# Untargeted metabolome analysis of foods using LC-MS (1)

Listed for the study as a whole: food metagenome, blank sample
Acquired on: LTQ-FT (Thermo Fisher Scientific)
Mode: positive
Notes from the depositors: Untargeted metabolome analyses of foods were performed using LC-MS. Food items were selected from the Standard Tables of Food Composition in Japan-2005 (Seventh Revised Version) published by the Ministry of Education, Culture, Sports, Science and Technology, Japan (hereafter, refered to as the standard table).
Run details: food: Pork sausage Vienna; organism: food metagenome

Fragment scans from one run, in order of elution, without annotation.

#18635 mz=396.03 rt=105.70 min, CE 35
215.963|149, 233.990|646, 275.976|890, 305.913|159, 336.116|1000
337.065|246, 338.154|150, 354.032|135, 355.931|277, 378.019|390

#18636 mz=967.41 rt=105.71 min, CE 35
682.401|308, 713.345|338, 767.179|349, 803.347|350, 868.706|1000
887.600|624, 893.624|515, 922.013|780, 929.867|460, 940.415|429

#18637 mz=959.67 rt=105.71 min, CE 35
756.481|43, 830.460|1000, 841.510|610, 869.462|352, 885.453|187
886.753|497, 904.512|213, 913.448|101, 937.292|262

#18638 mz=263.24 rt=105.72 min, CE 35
149.073|53, 160.980|41, 173.961|57, 174.827|1000, 217.021|44
218.828|553, 234.904|60, 245.111|790, 246.045|51, 253.800|75

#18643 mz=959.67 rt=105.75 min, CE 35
711.403|316, 742.508|345, 811.431|392, 849.967|135, 866.120|532
869.182|368, 885.349|550, 892.215|1000, 932.282|200

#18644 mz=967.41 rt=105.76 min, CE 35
733.156|451, 809.145|195, 877.164|198, 929.433|293, 930.456|258
939.403|300, 943.879|345, 949.311|525, 954.079|1000, 961.690|295

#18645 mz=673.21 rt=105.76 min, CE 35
581.835|410, 583.022|1000, 608.540|616, 627.706|684, 638.141|532
641.369|739, 650.714|915, 654.527|392, 658.894|385, 660.451|609

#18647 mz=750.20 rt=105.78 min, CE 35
621.872|527, 629.571|432, 659.461|1000, 660.736|854, 688.484|392
703.448|600, 713.601|422, 731.539|587, 735.886|707, 740.726|520

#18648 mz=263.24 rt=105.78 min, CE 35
149.086|43, 172.799|1000, 174.852|905, 190.830|262, 217.030|41
218.819|381, 219.893|41, 235.825|44, 245.176|663, 253.976|47

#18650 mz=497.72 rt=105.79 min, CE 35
451.123|854, 468.296|388, 474.754|257, 477.212|521, 479.751|1000
482.189|205, 484.289|187, 486.263|181, 488.075|477, 488.701|264

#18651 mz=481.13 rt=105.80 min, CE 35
390.092|258, 390.811|1000, 391.905|631, 435.797|711, 436.793|795
439.842|238, 452.710|177, 462.654|405, 467.005|186, 471.949|325

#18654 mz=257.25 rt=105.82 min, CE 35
88.978|189, 103.051|423, 116.962|300, 149.132|280, 173.124|260
177.177|126, 187.205|321, 215.787|1000, 239.877|137, 247.861|129

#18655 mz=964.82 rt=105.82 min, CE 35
650.520|583, 665.825|239, 770.452|296, 785.791|626, 812.789|295
829.257|272, 840.848|1000, 874.073|302, 891.433|565, 941.386|494

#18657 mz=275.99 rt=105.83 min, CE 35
173.881|783, 197.902|404, 200.017|451, 210.011|380, 215.953|546
228.003|1000, 234.940|765, 239.955|280, 258.015|946, 261.887|250

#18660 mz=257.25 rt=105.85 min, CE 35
102.987|489, 158.922|540, 173.075|462, 187.228|454, 201.182|483
216.972|382, 228.901|1000, 236.810|443, 238.949|374, 247.872|633

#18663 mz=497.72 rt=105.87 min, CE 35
408.211|233, 451.151|1000, 452.304|234, 460.310|386, 467.853|223
478.945|214, 479.670|394, 482.480|260, 484.206|314, 488.436|424

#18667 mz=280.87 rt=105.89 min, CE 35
239.917|29, 249.024|34, 252.937|26, 260.103|37, 262.806|1000
265.077|546

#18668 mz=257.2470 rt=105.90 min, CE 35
103.039|316, 116.961|238, 159.032|240, 173.141|291, 187.166|250
200.999|272, 215.979|1000, 228.811|364, 237.264|391, 247.788|502

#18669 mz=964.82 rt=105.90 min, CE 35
644.732|1000, 663.681|546, 665.757|423, 787.118|545, 840.501|293
890.372|375, 891.308|367, 892.108|170

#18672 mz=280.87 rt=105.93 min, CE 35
240.090|38, 262.774|1000, 265.087|363, 267.222|23

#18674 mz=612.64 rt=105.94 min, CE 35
521.821|608, 522.759|412, 523.720|631, 539.837|410, 573.952|428
584.571|802, 589.384|1000, 592.414|514, 597.149|478, 601.252|375

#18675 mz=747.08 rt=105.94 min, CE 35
662.681|126, 672.968|165, 703.682|130, 705.496|142, 709.940|358
723.809|1000, 729.182|327, 732.029|203, 738.866|231, 742.125|283

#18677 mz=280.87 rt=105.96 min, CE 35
262.777|1000, 265.074|450, 266.004|30

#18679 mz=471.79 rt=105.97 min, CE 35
409.932|165, 427.433|195, 440.367|134, 443.271|187, 444.073|162
450.921|248, 453.905|1000, 457.661|424, 459.783|229, 462.518|497

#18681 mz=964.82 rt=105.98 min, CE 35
294.018|158, 346.304|626, 891.613|263, 900.289|1000, 911.171|865
919.274|205, 947.276|423

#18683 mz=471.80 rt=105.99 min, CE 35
431.252|148, 434.115|114, 449.517|109, 451.358|240, 452.472|123
453.833|1000, 457.001|197, 457.925|337, 462.269|195, 463.037|214

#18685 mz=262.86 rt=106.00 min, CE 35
132.943|37, 172.832|870, 174.831|1000, 190.868|220, 218.930|361
231.279|38, 234.939|78, 236.836|75, 245.115|442, 248.865|32

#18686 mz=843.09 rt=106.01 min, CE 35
672.444|296, 681.344|487, 753.866|392, 767.274|157, 769.508|195
774.634|1000, 806.399|259, 815.422|281, 816.273|374, 824.723|173

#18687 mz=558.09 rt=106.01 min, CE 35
395.981|818, 438.535|810, 439.235|1000, 470.879|170, 484.727|176
497.999|268, 498.958|271, 521.585|408, 534.988|277, 540.319|329

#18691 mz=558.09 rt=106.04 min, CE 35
396.012|580, 438.002|298, 439.055|1000, 469.151|315, 484.531|166
502.431|422, 519.874|227, 521.092|396, 531.264|294, 532.490|290

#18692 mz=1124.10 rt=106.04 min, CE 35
349.041|631, 795.347|272, 820.294|118, 993.214|434, 995.638|1000
1018.369|852, 1034.667|190, 1062.133|90, 1117.383|220

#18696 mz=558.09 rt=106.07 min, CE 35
377.979|107, 395.974|451, 438.044|315, 439.094|1000, 499.181|154
521.611|98, 534.759|75, 535.803|75, 540.084|177, 548.458|139

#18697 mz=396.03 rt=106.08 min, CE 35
233.960|632, 275.999|564, 306.064|181, 335.353|194, 336.093|1000
337.103|425, 338.081|269, 354.701|149, 355.854|388, 378.076|506

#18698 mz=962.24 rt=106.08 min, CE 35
636.990|417, 825.410|359, 826.691|501, 858.051|212, 887.492|838
916.622|236, 918.543|163, 944.649|302, 948.952|1000

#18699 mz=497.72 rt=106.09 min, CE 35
351.330|393, 439.184|334, 451.225|1000, 459.083|415, 472.762|328
474.395|504, 479.935|824, 484.313|700, 485.827|898, 489.058|637

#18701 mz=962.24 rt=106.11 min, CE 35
592.528|94, 770.518|86, 871.961|562, 878.785|46, 883.355|423
887.650|271, 888.882|400, 908.934|192, 934.370|196, 938.480|1000

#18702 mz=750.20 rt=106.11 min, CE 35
659.774|1000, 675.557|315, 685.634|482, 696.385|832, 697.239|353
703.527|487, 712.838|376, 713.573|334, 726.565|942, 739.289|738

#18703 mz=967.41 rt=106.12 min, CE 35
666.543|173, 841.453|87, 877.184|196, 887.468|152, 893.278|864
903.250|103, 935.684|1000, 944.044|758, 944.694|729, 949.974|123

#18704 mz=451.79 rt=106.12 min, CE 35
361.808|1000, 362.920|39, 377.734|50, 405.914|53, 406.832|322
407.747|48, 414.476|204, 431.499|91, 438.219|63, 439.521|35

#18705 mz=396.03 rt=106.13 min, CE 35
216.040|166, 233.968|664, 275.994|368, 284.040|147, 336.032|1000
337.028|464, 338.139|226, 355.762|430, 378.101|349, 382.153|147

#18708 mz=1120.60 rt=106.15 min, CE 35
332.349|149, 394.982|352, 541.187|87, 729.265|87, 984.505|1000
1025.939|505, 1031.433|163, 1076.048|643

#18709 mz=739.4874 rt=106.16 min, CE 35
663.014|333, 665.757|1000

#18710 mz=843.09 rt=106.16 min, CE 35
689.344|327, 692.600|430, 713.747|476, 752.544|312, 766.723|304
778.413|1000, 805.516|509, 806.124|696, 820.321|315, 836.594|423

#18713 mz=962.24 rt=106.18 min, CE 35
753.415|350, 887.607|269, 916.225|1000, 917.371|372

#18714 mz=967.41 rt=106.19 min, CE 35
877.569|185, 886.670|514, 898.227|566, 916.227|230, 944.216|171
948.569|1000

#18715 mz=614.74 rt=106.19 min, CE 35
524.796|1000, 535.882|417, 541.232|353, 552.025|465, 568.167|340
569.665|663, 573.777|447, 594.493|376, 600.376|671, 604.320|657

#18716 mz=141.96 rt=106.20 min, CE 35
97.783|1000, 113.898|43

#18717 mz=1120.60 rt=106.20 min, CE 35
706.207|1000, 769.642|424, 890.183|546, 983.670|830, 1026.577|721
1091.382|256

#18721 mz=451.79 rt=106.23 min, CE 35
361.820|1000, 377.910|86, 395.674|39, 405.737|35, 406.902|221
407.910|72, 414.399|133, 423.214|50, 424.059|37, 437.134|78

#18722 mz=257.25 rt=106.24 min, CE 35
102.978|250, 116.971|210, 159.115|360, 173.180|326, 212.755|207
215.112|350, 215.958|644, 238.970|386, 247.997|1000, 253.943|190

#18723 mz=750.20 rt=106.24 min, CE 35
597.638|543, 648.078|465, 683.831|879, 695.773|431, 704.646|1000
705.690|710, 711.407|378, 713.061|648, 728.701|405, 736.090|339

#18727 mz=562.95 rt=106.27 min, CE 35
443.091|315, 504.259|604, 518.233|483, 518.926|278, 519.835|593
521.666|786, 525.157|496, 532.377|416, 535.544|1000, 544.376|774

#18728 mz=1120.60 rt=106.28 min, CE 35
347.233|358, 381.434|729, 1011.046|178, 1030.440|219, 1075.265|1000
1107.083|815

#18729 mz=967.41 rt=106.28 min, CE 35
424.130|86, 658.791|165, 821.329|312, 846.851|330, 875.825|344
877.302|133, 893.875|293, 922.480|1000, 946.556|516

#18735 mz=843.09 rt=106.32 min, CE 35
287.851|406, 631.123|279, 687.010|1000, 713.637|573, 736.729|280
752.414|207, 753.558|738, 769.852|260, 775.286|177, 805.925|314

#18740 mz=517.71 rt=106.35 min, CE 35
457.093|418, 481.227|1000, 490.018|393, 490.856|948, 491.651|357
493.989|625, 497.091|601, 502.699|604, 503.756|873, 504.896|471

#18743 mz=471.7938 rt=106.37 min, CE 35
407.283|222, 419.993|127, 429.811|122, 431.717|108, 444.923|103
453.825|1000, 457.521|290, 458.443|310, 462.489|267, 463.523|140

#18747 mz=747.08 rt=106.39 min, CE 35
687.759|241, 705.574|859, 711.541|190, 728.878|256, 734.048|288
739.806|1000

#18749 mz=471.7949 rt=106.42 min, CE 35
412.784|113, 430.398|159, 431.814|166, 434.717|202, 449.400|130
451.425|214, 453.826|1000, 456.492|366, 462.126|166, 463.029|212

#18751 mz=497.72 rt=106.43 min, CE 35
423.211|247, 451.249|638, 452.772|161, 458.774|292, 469.256|297
472.817|230, 477.414|244, 479.900|646, 484.296|1000, 488.850|254

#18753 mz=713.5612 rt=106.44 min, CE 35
623.705|1000, 624.623|167, 639.186|326, 639.838|684, 664.267|68
668.919|100, 672.941|238, 675.471|67, 677.328|93, 690.746|66

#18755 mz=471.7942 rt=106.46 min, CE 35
397.111|166, 417.425|201, 429.981|381, 433.412|179, 449.227|327
451.775|253, 453.939|1000, 457.344|323, 458.038|150, 463.296|200

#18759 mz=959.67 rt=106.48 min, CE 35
252.306|405, 289.047|209, 795.527|383, 869.379|154, 913.971|1000
915.450|237, 917.380|214, 942.246|356

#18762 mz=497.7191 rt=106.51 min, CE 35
408.202|227, 450.959|1000, 451.979|246, 453.747|238, 459.168|351
471.040|220, 474.167|318, 479.973|482, 482.210|244, 488.454|439

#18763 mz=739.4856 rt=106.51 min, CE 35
648.800|82, 649.702|602, 650.712|100, 665.592|1000, 666.796|260
667.620|53, 695.475|43, 701.090|47, 715.926|107, 716.820|76

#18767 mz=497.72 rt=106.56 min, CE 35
441.719|359, 454.086|363, 460.223|764, 460.835|471, 468.257|242
469.933|405, 474.861|334, 477.674|700, 479.891|1000, 484.280|249

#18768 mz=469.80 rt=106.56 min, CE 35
379.832|246, 389.952|139, 441.744|134, 447.473|340, 449.193|135
451.929|1000, 455.713|165, 460.349|286, 461.322|203, 467.001|208

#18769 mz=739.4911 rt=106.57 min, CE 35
567.777|28, 649.663|448, 650.655|33, 665.610|1000, 666.548|266
667.475|23, 694.586|53, 695.546|40, 698.898|41, 731.860|109

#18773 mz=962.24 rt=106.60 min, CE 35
307.031|622, 770.538|629, 824.516|403, 841.431|365, 871.424|734
915.815|417, 923.669|1000

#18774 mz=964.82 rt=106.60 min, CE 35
455.320|443, 470.723|246, 687.922|263, 814.860|141, 872.110|318
911.475|686, 912.411|334, 913.187|1000, 931.519|411, 940.624|146

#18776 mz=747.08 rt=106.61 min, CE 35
410.909|480, 463.051|218, 661.476|193, 675.947|219, 688.141|348
700.670|405, 703.560|233, 717.401|422, 725.795|1000, 729.510|325

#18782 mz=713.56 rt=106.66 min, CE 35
597.769|94, 610.920|64, 623.699|1000, 639.148|59, 639.806|686
648.444|125, 650.766|61, 676.174|265, 677.074|133, 682.081|113

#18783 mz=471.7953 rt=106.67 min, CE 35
383.665|549, 407.359|304, 425.926|329, 431.724|1000, 445.512|418
451.100|473, 452.790|698, 454.880|976, 459.098|988, 464.288|281

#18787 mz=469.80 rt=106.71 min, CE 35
407.811|370, 432.962|299, 437.143|377, 441.680|383, 447.246|398
447.880|296, 449.199|504, 451.802|518, 455.655|1000, 461.333|370

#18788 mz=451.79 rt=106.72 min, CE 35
361.852|1000, 362.951|31, 377.811|41, 406.259|72, 406.928|237
408.094|43, 414.385|191, 436.978|32, 438.688|27

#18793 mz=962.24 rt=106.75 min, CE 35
880.211|1000

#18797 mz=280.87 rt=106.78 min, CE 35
262.806|1000, 265.093|404, 272.026|35

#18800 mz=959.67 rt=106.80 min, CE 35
769.710|193, 830.606|1000, 832.771|406, 915.399|433

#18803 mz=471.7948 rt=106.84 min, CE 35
426.333|474, 430.091|290, 434.356|642, 452.023|539, 453.873|988
457.255|656, 458.019|1000, 458.847|415, 460.655|721, 463.308|476

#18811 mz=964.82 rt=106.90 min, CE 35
875.365|1000, 899.445|504

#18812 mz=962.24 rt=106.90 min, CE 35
500.029|71, 819.444|214, 871.585|1000, 879.906|84, 934.196|83

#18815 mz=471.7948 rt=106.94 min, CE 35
317.011|81, 381.893|42, 427.304|104, 434.361|86, 442.668|119
448.513|176, 453.809|1000, 458.043|335, 462.523|221, 465.434|177

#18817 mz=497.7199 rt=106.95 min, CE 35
423.827|196, 429.938|213, 442.995|222, 452.277|439, 460.894|889
467.865|238, 474.731|392, 475.365|1000, 479.798|843, 485.439|347

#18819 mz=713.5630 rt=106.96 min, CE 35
618.050|132, 623.620|1000, 638.936|256, 639.759|847, 667.701|90
669.553|123, 676.186|140, 698.784|97, 699.566|150, 706.978|121

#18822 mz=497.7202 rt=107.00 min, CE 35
408.058|578, 451.285|705, 452.373|441, 460.204|436, 461.080|523
462.858|352, 479.916|677, 483.312|320, 488.858|504, 489.590|1000

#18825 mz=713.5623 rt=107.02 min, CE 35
568.894|130, 606.663|135, 623.683|1000, 624.795|95, 639.732|707
667.804|137, 685.859|59, 698.460|74, 700.626|60, 704.300|134
